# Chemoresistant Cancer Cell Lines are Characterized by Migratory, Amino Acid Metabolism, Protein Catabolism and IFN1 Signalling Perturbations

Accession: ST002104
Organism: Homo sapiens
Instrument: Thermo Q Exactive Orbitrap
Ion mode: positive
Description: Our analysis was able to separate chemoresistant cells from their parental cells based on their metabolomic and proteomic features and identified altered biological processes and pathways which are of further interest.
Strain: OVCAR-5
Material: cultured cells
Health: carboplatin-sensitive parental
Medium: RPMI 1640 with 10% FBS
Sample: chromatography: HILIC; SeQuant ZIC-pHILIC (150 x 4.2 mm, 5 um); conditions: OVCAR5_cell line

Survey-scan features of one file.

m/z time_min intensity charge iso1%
212.1285 26.08 6.7e5 - -
121.9581 26.16 2.7e6 1 4
125.9537 26.16 1.1e6 - -
97.9915 26.33 8.2e5 - -
220.1907 26.40 9.9e5 - -
138.9846 26.40 6.5e5 - -
203.1641 26.40 5.7e5 - -
212.0873 26.43 1.9e6 - -
185.1537 26.54 7.7e5 - -
212.0619 26.73 5.8e5 - -
234.0771 26.83 1.7e6 - -
312.2171 26.98 1.0e6 - -
196.9544 26.98 9.8e5 - -
104.0708 26.98 8.4e5 - -
165.0549 26.98 7.8e5 - -
183.0655 26.98 7.3e5 - -
298.8476 27.00 1.1e6 - -
328.8421 27.00 1.1e6 - -
283.8183 27.00 1.0e6 - -
274.9318 27.00 9.3e5 - -
161.0963 27.00 9.1e5 - -
389.7784 27.00 8.6e5 - -
212.0617 27.00 8.1e5 - -
156.0769 27.00 7.1e5 - -
302.8444 27.00 6.8e5 - -
120.9823 27.00 6.6e5 - -
299.8313 27.00 5.8e5 - -
411.7802 27.02 3.4e6 1 9
502.7115 27.02 2.4e6 1 10
212.8971 27.02 2.3e6 - -
187.8830 27.02 2.1e6 - -
192.8876 27.02 1.8e6 - -
209.9149 27.02 1.8e6 - -
189.8812 27.02 1.7e6 - -
269.9763 27.02 1.4e6 - -
300.8458 27.02 1.3e6 - -
325.8489 27.02 1.1e6 - -
243.1957 27.02 9.0e5 - -
281.8200 27.02 7.6e5 - -
591.6440 27.02 6.8e5 - -
710.2204 27.02 6.4e5 - -
214.8950 27.02 6.0e5 - -
210.8990 27.03 2.9e6 - -
194.8859 27.03 1.7e6 - -
234.9188 27.03 1.6e6 - -
417.7748 27.03 1.1e6 - -
593.6425 27.03 8.2e5 - -
709.7906 27.03 6.1e5 - -
301.8298 27.03 6.0e5 - -
171.1129 27.05 2.8e6 - -
221.8975 27.05 2.4e6 - -
219.8992 27.05 2.4e6 - -
310.8301 27.05 1.3e6 - -
257.2108 27.05 9.9e5 - -
308.8321 27.05 8.6e5 - -
621.3192 27.05 6.0e5 - -
330.2639 27.05 5.5e5 - -
349.2647 27.06 3.1e6 2 42
194.1177 27.06 1.2e6 - -
312.8281 27.06 5.6e5 - -
399.7625 27.06 5.6e5 - -
176.9616 27.08 2.7e6 - -
313.9833 27.08 1.8e6 - -
346.9818 27.08 1.1e6 - -
257.1520 27.08 1.0e6 - -
391.9598 27.08 8.0e5 1 32
194.0848 27.08 8.0e5 - -
174.0010 27.08 6.3e5 - -
777.2630 27.09 6.1e5 - -
233.9674 27.09 5.7e5 - -
168.0690 27.12 6.4e5 - -
158.1540 27.15 2.7e6 - -
271.2267 27.15 9.7e5 - -
362.7885 27.15 7.1e5 - -
304.2482 27.17 9.1e5 - -
239.1278 27.18 3.3e6 1 10
316.2846 27.18 2.9e6 1 25
260.2219 27.18 2.3e6 - -
327.0082 27.18 1.9e6 - -
149.0234 27.18 1.8e6 - -
163.0755 27.18 1.8e6 - -
343.1537 27.18 7.2e5 - -
497.3378 27.20 1.4e6 - -
360.1807 27.20 1.3e6 - -
249.1849 27.20 7.5e5 - -
410.3374 27.20 5.6e5 - -
120.0237 27.20 5.5e5 - -
340.2251 27.22 1.7e6 - -
348.2565 27.22 7.1e5 - -
340.0954 27.22 5.6e5 - -
199.1694 27.23 8.6e5 - -
197.0170 27.23 8.5e5 - -
273.1850 27.23 7.2e5 - -
97.6840 27.23 7.0e5 - -
192.1385 27.23 6.7e5 - -
500.7133 27.25 1.3e6 - -
223.0965 27.25 9.4e5 - -
295.2383 27.25 8.1e5 - -
372.2411 27.25 7.4e5 - -
280.1625 27.25 6.8e5 - -
